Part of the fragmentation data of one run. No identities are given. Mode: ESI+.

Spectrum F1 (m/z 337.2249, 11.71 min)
81.0698	950
83.0850	366
93.0709	691
95.0854	999
105.0700	582
107.0848	591
109.1011	602
119.0846	579
121.1009	642
123.1157	731
131.0856	549
133.0995	671
135.1163	391
145.1035	492
147.1163	679
159.1162	393
173.1329	502
175.1498	314
185.1347	427
199.1486	438
255.2110	340
301.2155	313

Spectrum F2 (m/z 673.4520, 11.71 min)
301.2163	118
319.2252	208
320.2349	43
337.2361	999
338.2379	253

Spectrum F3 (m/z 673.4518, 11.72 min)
301.2211	111
302.2141	42
319.2256	227
320.2294	61
337.2368	999
338.2382	214

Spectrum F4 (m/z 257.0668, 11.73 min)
103.0539	175
131.0485	461
153.0185	999
154.0194	43
203.1811	43

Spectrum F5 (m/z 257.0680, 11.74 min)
103.0537	177
131.0482	390
132.0521	56
153.0189	999
154.0212	97

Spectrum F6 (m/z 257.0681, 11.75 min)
103.0540	160
131.0490	502
132.0515	53
153.0183	999
154.0214	72

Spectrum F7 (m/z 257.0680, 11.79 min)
103.0540	164
131.0489	414
132.0521	42
153.0188	999
154.0214	76

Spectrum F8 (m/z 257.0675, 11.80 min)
103.0540	146
107.0494	43
131.0494	462
132.0543	43
153.0184	999
154.0202	59

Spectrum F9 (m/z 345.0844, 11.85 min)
94.0751	100
131.0478	130
185.1351	153
256.0842	316
257.0609	124
284.0685	332
285.0705	243
289.1052	126
312.0598	660
313.0678	128
315.0573	126
329.0613	179
330.0722	999
331.0837	277

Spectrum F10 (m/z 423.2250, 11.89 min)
81.0690	675
91.0545	410
93.0696	612
95.0858	686
105.0703	504
107.0849	999
109.1015	487
119.0848	700
121.0996	555
123.1169	659
125.0968	493
131.0840	791
133.1005	607
135.1154	546
145.1012	521
147.1185	497
159.1182	448
171.1173	404
255.2135	416
265.1945	583
283.2037	759
301.2186	692

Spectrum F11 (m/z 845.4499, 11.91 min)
255.2175	102
265.1981	51
266.1984	40
283.2043	246
284.2088	67
301.2151	999
302.2216	236
319.2279	57
387.2092	43
405.2240	661
406.2313	203
423.2375	302
424.2425	46

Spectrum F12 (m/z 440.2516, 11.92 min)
81.0679	296
93.0709	258
95.0866	250
107.0867	414
119.0854	257
121.1006	400
123.1162	253
131.0847	277
133.1026	286
143.0838	266
145.1004	268
147.1163	340
159.1172	408
161.1354	273
171.1158	220
173.1326	226
199.1474	231
255.2099	410
265.1974	388
283.2037	999
284.2088	249
301.2191	667

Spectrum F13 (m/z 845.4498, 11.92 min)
245.1486	48
255.2066	70
265.1920	50
283.2073	199
284.2055	41
301.2174	999
302.2192	195
303.2175	44
319.2290	57
387.2198	70
405.2261	758
406.2285	136
423.2353	299
424.2372	90

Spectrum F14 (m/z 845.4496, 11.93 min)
175.1246	45
283.2050	196
284.2095	77
301.2160	999
302.2231	176
319.2302	44
405.2274	700
406.2320	189
423.2360	345
424.2367	89

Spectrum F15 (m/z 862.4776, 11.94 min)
188.1695	60
197.1351	50
265.1807	50
283.2093	135
283.2553	64
301.2150	703
302.2254	141
405.2302	784
406.2243	149
406.2842	73
407.2298	49
423.2376	999
424.2398	264
425.2330	45
440.2587	156
441.2593	72
442.2277	41
442.7113	45
653.3253	54

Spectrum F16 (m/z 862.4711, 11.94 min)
283.2039	42
301.2176	638
302.2239	168
319.2233	86
363.0814	56
405.2315	614
405.3632	64
406.2314	121
406.3150	48
407.2280	43
408.2543	43
423.2359	999
423.3882	66
424.2384	346
424.3377	52
425.2480	75
426.2412	45
440.2596	250
440.3185	105
441.2666	68
442.1956	82
442.7147	42

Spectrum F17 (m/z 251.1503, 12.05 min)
67.0528	77
79.0533	321
81.0702	216
83.0488	999
84.0519	115
85.0620	90
91.0552	162
93.0699	293
95.0473	67
95.0865	122
105.0700	187
107.0484	72
107.0858	375
111.0440	235
119.0880	120
121.0991	247
131.0886	116
133.0991	71
135.0797	163
147.0812	90
149.0953	245
177.0913	66

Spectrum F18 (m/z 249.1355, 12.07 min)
67.0531	83
79.0529	115
81.0697	90
83.0489	999
84.0538	47
85.0644	42
91.0532	96
93.0699	147
95.0490	42
95.0832	69
105.0699	94
107.0846	146
111.0446	184
119.0847	138
121.0651	47
121.0982	56
131.0889	71
147.0814	73
149.0966	124
151.0769	42

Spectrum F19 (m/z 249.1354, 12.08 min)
67.0548	54
79.0551	54
81.0695	79
83.0495	999
84.0514	57
91.0527	109
93.0704	100
95.0508	57
95.0848	48
105.0697	106
107.0861	73
109.0631	45
109.1006	44
111.0453	177
119.0859	106
121.1019	45
147.0817	80
149.0960	91
151.0741	56

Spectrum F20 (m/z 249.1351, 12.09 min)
67.0538	63
81.0685	53
83.0489	999
91.0549	77
93.0698	85
95.0475	49
95.0869	41
105.0694	96
107.0862	50
109.0650	44
111.0438	165
119.0844	137
147.0806	87
149.0964	68

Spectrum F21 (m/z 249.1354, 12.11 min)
67.0553	66
79.0549	64
81.0700	47
83.0492	999
84.0523	55
91.0544	67
93.0700	104
95.0490	81
95.0848	56
105.0705	83
107.0851	48
109.0641	50
111.0439	213
119.0847	131
121.0647	43
121.1022	43
147.0803	80
149.0961	74
151.0749	42

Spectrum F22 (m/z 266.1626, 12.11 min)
83.0488	999
84.0519	57
93.0688	58
95.0495	56
105.0687	52
107.0864	42
111.0440	183
119.0853	108
147.0790	100
149.0976	75
151.0747	61

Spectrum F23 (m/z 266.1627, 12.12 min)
67.0546	43
83.0491	999
84.0525	53
91.0544	41
93.0700	77
105.0703	41
111.0445	198
119.0840	110
121.1022	40
147.0808	133
149.0954	98
193.0846	50

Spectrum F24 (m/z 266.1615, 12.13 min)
83.0490	999
93.0694	72
95.0490	51
105.0712	84
107.0844	58
111.0446	184
119.0870	118
147.0806	121
149.0963	70
175.0779	40
193.0880	66

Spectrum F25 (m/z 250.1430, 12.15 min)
67.0548	75
79.0543	62
83.0487	999
84.0535	46
91.0543	63
93.0698	88
95.0474	67
95.0863	51
105.0695	109
107.0844	72
111.0431	180
119.0861	150
121.0656	42
147.0780	90
149.0966	108
151.0729	53

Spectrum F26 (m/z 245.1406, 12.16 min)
79.0540	302
81.0693	260
91.0537	364
93.0687	278
95.0852	565
105.0682	418
107.0850	407
109.0987	223
117.0710	206
119.0838	199
129.0685	213
131.0859	412
143.0860	460
144.0919	196
145.1009	438
149.0595	311
151.0756	176
157.1016	999
159.1176	488
185.1000	163
185.1315	179
199.1473	743

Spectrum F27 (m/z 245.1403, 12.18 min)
67.0531	200
81.0704	134
91.0534	385
93.0696	283
95.0849	401
105.0699	434
107.0851	364
109.1007	165
117.0689	230
119.0863	241
129.0679	185
131.0848	387
142.0743	138
143.0850	640
145.1017	584
149.0600	155
157.0995	999
158.1051	150
159.1160	420
185.0957	241
189.0929	168
199.1476	764

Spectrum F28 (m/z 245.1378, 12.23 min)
79.0546	261
81.0704	265
91.0524	302
93.0710	289
95.0849	415
105.0689	372
107.0866	427
109.1015	194
117.0712	317
119.0855	208
129.0721	188
131.0851	424
143.0847	568
145.1028	681
149.0593	195
157.1010	999
158.1027	149
159.1185	438
171.1169	252
185.0943	288
189.0919	141
199.1470	778

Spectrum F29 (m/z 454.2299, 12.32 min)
125.1034	50
133.0990	56
139.1272	46
149.0575	60
159.1255	52
201.1274	58
214.1695	66
219.1301	55
229.1794	45
241.1901	58
247.1345	57
255.1355	63
259.1515	53
269.1932	173
287.2108	46
288.1922	49
297.1834	231
298.1848	94
315.1961	999
316.1989	263
333.2057	304
334.2082	149

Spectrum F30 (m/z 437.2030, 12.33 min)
69.0685	134
107.0887	130
121.0976	111
123.1148	148
133.0979	112
135.1164	113
147.1159	102
171.1125	107
175.1451	99
179.0711	84
185.1328	94
229.1281	83
233.1232	103
269.1851	192
287.2084	91
297.1868	419
298.1848	81
299.2456	80
315.1949	999
316.1997	222
317.2054	80
333.2012	284

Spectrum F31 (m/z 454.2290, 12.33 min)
95.0489	73
107.0851	80
113.0449	65
135.1170	75
147.1304	71
191.1060	69
203.1492	66
205.1195	67
251.1244	71
251.1760	74
255.1358	66
269.1879	141
271.1808	78
287.1980	132
297.1870	351
298.1899	93
315.1967	999
316.1920	303
316.2388	149
333.1999	390
334.2144	115
401.1976	67

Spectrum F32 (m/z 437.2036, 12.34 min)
81.0678	119
91.0538	72
93.0686	101
107.0929	82
119.0843	96
121.0997	99
123.1180	91
135.0797	79
135.1132	80
145.1002	74
147.1180	118
149.0985	130
161.1311	78
187.1429	126
211.1422	74
269.1952	315
297.1818	424
315.1947	999
316.2072	186
317.2122	76
333.2093	274
334.2052	111

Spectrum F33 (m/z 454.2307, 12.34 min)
109.0984	52
135.1163	85
149.0966	52
173.0974	59
173.1315	52
187.1507	65
189.1525	65
227.1095	48
231.1309	69
233.1175	69
259.1292	68
269.1892	127
279.1695	67
287.2019	68
297.1823	382
298.1902	95
299.2221	52
315.1936	999
316.1972	182
333.2113	268
334.2149	107
419.2718	48

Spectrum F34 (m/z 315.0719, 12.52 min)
149.1193	48
149.1430	57
159.0750	59
213.1447	56
285.0279	74
299.1104	71
300.0629	999
301.0623	214
301.2791	54

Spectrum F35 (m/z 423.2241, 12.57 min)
81.0696	234
95.0870	258
105.0683	156
107.0894	186
109.0997	245
119.0860	166
121.1000	170
123.1170	443
133.1000	265
147.1177	173
149.0998	181
149.1289	151
151.1082	149
159.1158	186
165.1268	154
185.1326	245
187.1468	166
199.1474	227
255.2095	417
283.2059	177
301.2178	999
302.2234	201

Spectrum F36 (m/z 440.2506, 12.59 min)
81.0703	161
107.0846	126
109.1026	197
123.1162	236
133.1016	233
135.1190	224
145.1017	204
147.1215	132
149.0956	232
149.1294	166
171.1203	135
173.1319	210
199.1492	140
255.2115	362
265.1937	147
273.2208	180
283.2021	199
284.2036	144
301.2157	999
302.2166	330
319.2204	153
405.2323	191

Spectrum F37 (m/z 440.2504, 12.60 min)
95.0884	112
107.0882	119
109.0986	136
119.0839	71
121.1072	108
123.1160	120
131.0847	74
133.0990	111
135.1205	75
136.1243	76
149.0940	150
177.1250	87
187.1435	83
199.1483	127
219.1394	93
231.1512	87
255.2100	219
273.2203	152
283.2054	236
301.2174	999
302.2214	212
319.2252	157

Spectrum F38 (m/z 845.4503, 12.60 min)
137.0851	41
301.2145	215
319.2160	61
353.2696	47
381.3918	43
388.2049	43
405.2266	372
406.2237	75
423.2352	999
424.2426	219
424.3637	46
425.2259	67

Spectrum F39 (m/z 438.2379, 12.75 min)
107.0870	136
109.1012	125
133.1040	104
147.1130	116
161.1263	124
171.1233	113
173.1314	141
185.1315	103
191.1058	93
243.1396	96
253.1906	114
271.2026	114
287.1966	429
288.2064	95
299.2003	700
300.1994	143
317.2101	999
318.2292	182
335.2273	310
336.2218	176
403.2033	157
421.2308	159

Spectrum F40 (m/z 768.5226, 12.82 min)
376.2607	999
376.3600	58
377.2676	279
393.2861	594
394.2841	174

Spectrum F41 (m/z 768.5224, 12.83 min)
376.2576	999
377.2623	248
393.2853	670
394.2868	255
395.2885	42

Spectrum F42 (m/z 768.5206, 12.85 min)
376.2589	999
377.2632	242
393.2857	719
394.2854	203

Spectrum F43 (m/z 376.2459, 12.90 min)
95.0870	47
208.1449	58
209.1288	367
210.1293	100
218.1326	106
219.1143	57
273.2216	54
274.1925	54
275.1734	174
292.2037	718
293.1881	870
294.1886	129
302.1864	999
303.1825	290
358.2478	97

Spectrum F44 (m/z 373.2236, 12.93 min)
67.0542	177
91.0535	171
95.0871	206
107.0826	153
119.0922	324
145.0996	183
147.1155	197
149.1291	221
159.1211	197
171.1382	209
209.1272	227
213.1612	239
241.1065	150
241.1932	239
269.2188	221
292.1993	471
293.1825	999
302.1898	984
358.2451	300
358.2979	174

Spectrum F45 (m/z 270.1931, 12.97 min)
79.0542	68
81.0688	97
85.0649	999
91.0537	87
93.0686	264
95.0854	84
105.0699	91
107.0445	52
107.0865	487
109.0662	72
109.1027	153
111.0789	58
123.1170	121
133.0942	117
135.0801	343
136.0906	81
145.1027	54
149.0930	55
151.1083	128
153.1018	57
235.1789	57
253.1722	77

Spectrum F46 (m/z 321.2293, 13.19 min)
67.0538	249
69.0690	545
79.0544	330
81.0695	873
91.0528	297
93.0689	409
95.0851	999
97.0637	247
105.0703	410
107.0853	577
109.1007	546
117.0698	224
119.0856	513
121.1023	317
123.0795	341
123.1171	325
131.0848	275
133.1002	466
135.1183	277
145.1022	621
147.1164	428
149.1326	249

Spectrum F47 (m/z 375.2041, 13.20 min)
67.0526	497
83.0495	891
95.0496	999
95.0863	213
96.0529	196
113.0957	193
119.0857	276
123.1131	181
177.1288	284
191.1467	259
191.1966	176
201.1258	793
213.1317	151
231.1276	161
241.1933	151
292.2066	206
293.1946	299
297.1882	238
302.1904	198
303.1833	146
315.1998	590
333.1980	156

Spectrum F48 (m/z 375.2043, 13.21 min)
67.0534	203
83.0504	334
95.0491	999
95.0910	93
113.0947	102
119.0856	135
137.0714	84
174.1425	68
175.1484	95
177.1187	181
191.1429	244
192.1485	74
199.1146	95
201.1268	336
203.1390	82
209.1219	94
292.2003	90
297.1816	109
302.1896	131
315.1915	149
315.2311	101
333.1993	68

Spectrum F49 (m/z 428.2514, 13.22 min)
95.0493	760
95.0871	327
113.0972	631
119.0837	203
133.1029	264
173.1355	176
175.1470	353
191.1422	784
192.1465	213
201.1256	999
219.1354	553
231.1382	175
237.1475	523
241.1965	175
255.1616	191
269.1886	237
297.1718	759
298.1839	155
315.1934	464
316.1974	159
333.2053	243
375.2163	543

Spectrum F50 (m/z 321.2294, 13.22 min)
67.0534	352
69.0699	456
79.0540	328
81.0702	776
83.0860	290
91.0551	362
93.0701	594
95.0856	999
105.0702	501
107.0863	704
109.1010	698
119.0863	452
121.1015	450
123.0804	282
123.1167	570
131.0857	340
133.1013	548
135.1170	352
145.1014	346
147.1159	323
159.1159	356
173.1316	298

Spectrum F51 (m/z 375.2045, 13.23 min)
67.0557	176
69.0675	103
83.0483	748
95.0493	999
95.0818	248
96.0527	114
113.0970	170
119.0834	143
133.1000	214
135.0835	88
159.1202	99
173.1343	156
175.1472	145
191.1431	282
201.1257	783
202.1262	126
209.1282	105
269.1937	92
271.1633	91
315.1941	402
316.1998	134
333.2098	115

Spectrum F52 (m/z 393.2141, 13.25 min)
95.0491	520
113.0946	107
119.0859	194
133.1009	418
173.1349	133
175.1514	224
191.1445	935
192.1453	133
201.1264	999
202.1307	226
209.1506	90
219.1365	764
220.1460	106
233.1515	105
237.1490	153
251.1711	162
255.1572	174
297.1702	726
298.1734	144
315.1948	313
376.2598	874
377.2586	311

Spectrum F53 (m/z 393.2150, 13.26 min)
67.0532	135
83.0477	317
95.0512	394
95.0860	233
113.0586	94
119.0846	224
121.1028	115
133.1001	419
173.1321	120
175.1496	378
191.1412	879
191.1827	161
192.1473	209
201.1273	721
202.1361	113
209.1506	163
219.1382	688
220.1414	92
255.1670	121
297.1682	578
376.2589	999
377.2621	241

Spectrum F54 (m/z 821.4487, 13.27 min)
113.0964	279
175.1463	161
191.1446	62
201.1265	107
255.1578	62
265.1541	70
297.1741	338
298.1869	101
305.2115	67
309.1716	380
310.1760	83
315.1931	183
316.1909	80
323.1939	77
333.2065	243
334.2054	66
357.2099	229
375.2167	999
376.2202	172
393.2269	581
394.2223	245
411.2377	71

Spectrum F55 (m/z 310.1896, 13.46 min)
67.0539	258
81.0696	883
93.0701	299
95.0864	425
105.0698	496
107.0848	628
109.1006	647
111.0443	233
119.0862	239
123.0805	353
131.0853	384
133.0990	555
135.1179	746
145.1002	448
151.0763	494
159.0789	383
173.0972	431
173.1333	266
177.0904	504
187.1495	601
215.1444	999
233.1525	550

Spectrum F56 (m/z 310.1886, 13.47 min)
67.0525	300
81.0690	930
93.0697	272
95.0857	532
105.0702	315
107.0864	406
109.0997	514
119.0856	308
123.0804	308
131.0864	305
133.1002	611
135.1169	769
145.0995	293
151.0761	505
159.0814	318
173.0964	397
173.1326	212
177.0909	429
187.1493	357
191.1067	306
215.1447	999
233.1548	608

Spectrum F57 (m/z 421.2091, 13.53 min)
79.0516	209
81.0677	167
93.0700	207
95.0850	258
105.0715	172
107.0861	234
119.0846	142
121.1010	391
133.1015	251
143.0877	159
147.1178	354
149.0941	140
175.1167	160
197.1329	161
229.1201	146
243.1420	183
253.1976	239
271.2029	200
281.1891	146
299.1987	999
300.2002	198
317.2126	442

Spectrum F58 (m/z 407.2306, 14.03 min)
81.0691	999
95.0858	598
105.0700	194
107.0853	468
109.0656	598
109.1053	293
119.0856	249
121.1004	343
123.0768	325
123.1188	288
125.0949	205
133.1015	271
135.1166	287
137.0959	418
147.1189	308
159.1173	215
161.1317	283
175.1475	239
187.1476	208
201.1662	291
285.2244	228
303.2258	278

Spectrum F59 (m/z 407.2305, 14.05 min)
79.0537	221
81.0704	999
93.0694	184
95.0854	644
107.0850	480
109.0653	542
109.1009	345
119.0856	235
121.1007	338
123.0810	250
123.1188	268
133.1013	307
135.1182	297
137.0962	345
145.1007	238
147.1165	242
161.1325	366
175.1483	217
179.1471	187
201.1630	350
267.2085	201
303.2328	329

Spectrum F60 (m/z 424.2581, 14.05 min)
81.0699	882
95.0875	471
107.0864	365
109.0658	544
109.1011	283
121.1031	298
123.1157	291
133.1020	332
135.1169	384
137.0954	412
145.1032	188
149.1313	211
161.1332	628
173.1345	324
175.1457	248
179.1432	254
201.1651	390
267.2141	362
285.2214	454
286.2254	199
303.2335	999
304.2302	248

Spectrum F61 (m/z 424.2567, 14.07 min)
81.0702	850
95.0858	409
105.0716	209
107.0863	335
109.0654	469
109.1008	352
121.1017	343
123.1170	342
133.1008	280
135.1163	395
137.0952	419
145.1018	230
147.1189	318
161.1315	401
175.1481	229
179.1412	235
187.1468	201
201.1659	240
267.2101	497
285.2216	422
303.2319	999
304.2354	259

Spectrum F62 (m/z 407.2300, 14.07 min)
81.0697	999
93.0697	187
95.0857	568
105.0702	183
107.0856	415
109.0648	575
109.1008	281
119.0853	206
121.1005	313
123.0807	182
123.1164	250
133.1014	288
135.1173	292
137.0967	339
147.1169	222
159.1168	182
161.1325	311
175.1478	183
179.1432	196
201.1641	253
267.2098	211
303.2316	321

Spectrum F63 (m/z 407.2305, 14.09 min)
81.0697	999
93.0699	229
95.0857	683
105.0695	243
107.0851	445
109.0649	624
109.1015	292
119.0853	219
121.1010	328
123.1165	288
133.1012	321
135.1170	325
137.0960	418
147.1172	271
161.1323	317
173.1325	208
175.1479	216
179.1434	200
201.1642	284
267.2101	192
285.2207	195
303.2307	381

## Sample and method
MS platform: micrOTOF-Q II
Run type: pooled QC
Study: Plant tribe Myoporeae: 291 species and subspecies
